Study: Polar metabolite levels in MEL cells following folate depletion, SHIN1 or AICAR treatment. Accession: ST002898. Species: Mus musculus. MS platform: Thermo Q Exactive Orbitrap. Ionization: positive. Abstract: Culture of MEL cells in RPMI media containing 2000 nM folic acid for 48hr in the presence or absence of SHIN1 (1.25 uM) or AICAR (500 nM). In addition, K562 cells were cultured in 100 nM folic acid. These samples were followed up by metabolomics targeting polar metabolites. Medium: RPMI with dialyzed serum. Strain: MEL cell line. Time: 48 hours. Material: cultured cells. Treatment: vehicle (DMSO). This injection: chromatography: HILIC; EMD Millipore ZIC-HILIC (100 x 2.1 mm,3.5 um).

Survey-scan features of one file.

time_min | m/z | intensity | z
5.44 | 131.070 | 6.7e5 | -
5.44 | 207.044 | 4.3e5 | -
5.47 | 82.053 | 1.3e6 | -
5.47 | 130.063 | 1.2e6 | -
5.47 | 233.040 | 9.5e5 | -
5.47 | 155.063 | 8.9e5 | -
5.47 | 152.082 | 5.4e5 | -
5.47 | 81.045 | 3.1e5 | -
5.47 | 270.045 | 2.9e5 | -
5.47 | 209.092 | 2.9e5 | -
5.47 | 284.093 | 2.4e5 | -
5.47 | 284.105 | 4.7e5 | -
5.49 | 173.101 | 8.8e5 | -
5.49 | 173.103 | 4.7e5 | -
5.49 | 151.048 | 3.9e5 | -
5.49 | 175.072 | 3.7e5 | -
5.49 | 228.162 | 3.5e5 | -
5.49 | 118.061 | 3.4e5 | -
5.49 | 232.044 | 3.4e5 | -
5.49 | 154.066 | 3.0e5 | -
5.49 | 115.123 | 2.5e5 | -
5.52 | 250.092 | 1.8e6 | -
5.52 | 223.083 | 1.0e6 | -
5.52 | 111.059 | 1.0e6 | -
5.52 | 129.070 | 9.6e5 | -
5.52 | 221.113 | 7.1e5 | -
5.52 | 240.072 | 7.0e5 | -
5.52 | 95.061 | 4.4e5 | -
5.52 | 333.141 | 3.5e5 | -
5.52 | 139.114 | 2.8e5 | -
5.52 | 256.067 | 2.6e5 | -
5.52 | 256.098 | 2.5e5 | -
5.52 | 129.076 | 2.4e5 | -
5.54 | 101.035 | 7.3e5 | -
5.54 | 91.717 | 2.9e5 | -
5.54 | 346.054 | 2.6e5 | -
5.54 | 123.017 | 2.5e5 | -
5.56 | 138.116 | 1.6e6 | -
5.56 | 232.129 | 3.5e5 | -
5.56 | 239.146 | 2.7e5 | -
